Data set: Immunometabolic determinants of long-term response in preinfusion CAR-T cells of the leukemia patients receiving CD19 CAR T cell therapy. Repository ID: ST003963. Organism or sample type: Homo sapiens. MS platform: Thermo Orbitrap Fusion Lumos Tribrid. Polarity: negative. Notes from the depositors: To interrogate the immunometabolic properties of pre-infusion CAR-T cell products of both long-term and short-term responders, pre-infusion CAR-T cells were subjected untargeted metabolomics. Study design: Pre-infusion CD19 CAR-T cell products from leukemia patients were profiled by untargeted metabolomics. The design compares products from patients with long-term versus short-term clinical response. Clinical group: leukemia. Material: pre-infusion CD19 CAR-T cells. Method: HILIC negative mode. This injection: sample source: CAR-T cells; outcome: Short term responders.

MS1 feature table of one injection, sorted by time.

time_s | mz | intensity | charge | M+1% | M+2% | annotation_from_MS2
545 | 357.1041 | 1.1e8 | 1 | 14 | 3 | C12H21O12-
545 | 111.0089 | 1.6e6 | 1 | 6 | - | C5H3O3-
545 | 112.9857 | 8.2e5 | - | - | - |
545 | 133.0143 | 4.3e5 | - | - | - | C4H5O5-
545 | 715.2171 | 4.0e6 | 1 | 32 | 8 | C24H43O24-
545 | 119.0351 | 6.1e5 | - | - | - |
545 | 355.0890 | 6.0e5 | 1 | 16 | 104 | C12H19O12-
545 | 201.9987 | 5.0e5 | - | - | - |
546 | 558.0653 | 1.4e6 | 1 | 18 | 5 | C15H22N5O14P2-
546 | 513.0870 | 1.0e6 | 1 | 19 | 5 |
546 | 379.0863 | 6.0e5 | 1 | 16 | - |
546 | 85.0044 | 3.8e5 | - | - | - |
546 | 154.9753 | 1.0e6 | - | - | - |
547 | 96.9697 | 5.9e6 | - | - | - | H2O4P-
547 | 155.0018 | 6.1e5 | - | - | - |
548 | 173.1045 | 5.8e5 | 1 | 9 | - |
549 | 89.0247 | 6.8e5 | - | - | - |
550 | 606.0752 | 3.7e6 | 1 | 19 | 5 |
550 | 117.0194 | 2.2e6 | 1 | 5 | 10 |
550 | 333.0595 | 1.2e6 | 1 | 11 | 3 | C9H18O11P-
550 | 140.0118 | 3.7e5 | - | - | - |
551 | 184.9858 | 4.3e5 | - | - | - | C3H6O7P-
551 | 445.0534 | 7.8e5 | 1 | 12 | - | Cdp-ethanolamine, C11H20N4O11P2 [M-H]-
551 | 202.0612 | 3.6e5 | - | - | - |
552 | 194.9468 | 1.9e6 | - | - | - |
553 | 176.9360 | 1.3e6 | - | - | - |
555 | 78.9590 | 4.1e6 | - | - | - |
555 | 174.9469 | 1.4e6 | - | - | - |
555 | 216.9283 | 8.6e5 | - | - | - |
555 | 254.9132 | 6.1e5 | - | - | - |
555 | 198.9184 | 4.3e5 | - | - | - |
555 | 314.9055 | 3.7e5 | - | - | - |
557 | 96.9602 | 1.9e6 | - | - | - |
558 | 96.9696 | 4.9e6 | - | - | - | H2O4P-
559 | 565.0479 | 1.3e6 | 1 | 16 | 5 |
559 | 96.9602 | 9.5e6 | - | - | - |
559 | 194.9278 | 6.3e5 | - | - | - |
559 | 98.9559 | 4.4e5 | - | - | - |
559 | 194.9372 | 4.4e5 | - | - | - |
562 | 78.9591 | 2.8e6 | - | - | - |
562 | 155.0018 | 5.0e5 | - | - | - |
564 | 96.9696 | 4.8e6 | - | - | - | H2O4P-
568 | 111.0088 | 9.8e5 | - | - | - | C5H3O3-
569 | 155.0018 | 5.7e5 | - | - | - |
569 | 96.9696 | 4.7e6 | - | - | - | H2O4P-
570 | 178.9728 | 4.6e5 | - | - | - |
570 | 78.9590 | 2.7e6 | - | - | - |
573 | 78.9591 | 2.5e6 | - | - | - |
581 | 96.9696 | 3.4e6 | - | - | - |
581 | 78.9590 | 2.1e6 | - | - | - |
582 | 172.9579 | 4.5e5 | - | - | - |
584 | 96.9696 | 2.4e6 | - | - | - |
584 | 202.0283 | 5.9e5 | - | - | - |
584 | 155.0018 | 5.5e5 | - | - | - |
585 | 238.9812 | 4.0e5 | - | - | - |
586 | 201.0262 | 4.2e6 | - | - | - |
588 | 203.0224 | 5.2e5 | - | - | - |
592 | 96.9696 | 2.1e6 | - | - | - |
622 | 111.0200 | 3.5e5 | - | - | - |
625 | 268.9421 | 3.8e5 | - | - | - |
627 | 111.0200 | 3.5e5 | - | - | - |
628 | 96.9697 | 1.5e6 | - | - | - |
631 | 111.0200 | 3.5e5 | - | - | - |
638 | 96.9698 | 1.4e6 | - | - | - |
644 | 111.0200 | 3.7e5 | - | - | - |
668 | 85.0044 | 4.9e5 | 1 | 3 | - |
670 | 89.0244 | 1.2e6 | - | - | - |
674 | 89.0245 | 1.3e6 | - | - | - |
682 | 117.0194 | 2.4e6 | 1 | 4 | 2 |
684 | 75.0088 | 8.4e5 | - | - | - |
687 | 89.0245 | 1.4e6 | - | - | - |
687 | 124.0405 | 4.2e5 | - | - | - | C6H6NO2-
687 | 75.0088 | 1.4e6 | - | - | - |
690 | 89.0245 | 1.5e6 | - | - | - |
692 | 89.0245 | 1.6e6 | 1 | 3 | 13 |
692 | 111.0201 | 5.8e5 | 1 | 5 | 17 |
692 | 98.0248 | 4.3e5 | - | - | - | C4H4NO2-
692 | 112.9993 | 4.0e5 | - | - | - |
693 | 134.0473 | 2.3e6 | 1 | 6 | 2 | Adenine, C5H5N5 [M-H]-
693 | 232.9753 | 1.8e6 | - | - | - |
696 | 217.0029 | 9.9e5 | - | - | - |
697 | 112.9993 | 3.7e5 | - | - | - |
717 | 111.0201 | 3.6e5 | - | - | - |
729 | 155.0018 | 5.8e5 | - | - | - |
737 | 119.0170 | 3.5e5 | - | - | - |
742 | 155.0018 | 6.8e5 | - | - | - |
744 | 119.0170 | 3.9e5 | - | - | - |
777 | 155.0018 | 9.8e5 | - | - | - |
782 | 89.0246 | 5.4e5 | - | - | - |
788 | 112.9857 | 3.3e6 | - | - | - |
830 | 202.0901 | 3.5e5 | - | - | - |
836 | 75.0087 | 3.5e5 | - | - | - |
856 | 202.0899 | 3.8e5 | - | - | - |
873 | 116.9285 | 1.8e6 | - | - | - |
874 | 112.9856 | 6.3e6 | - | - | - |
876 | 85.0046 | 1.2e6 | - | - | - | C2HN2O2-
876 | 202.0895 | 5.8e5 | - | - | - |
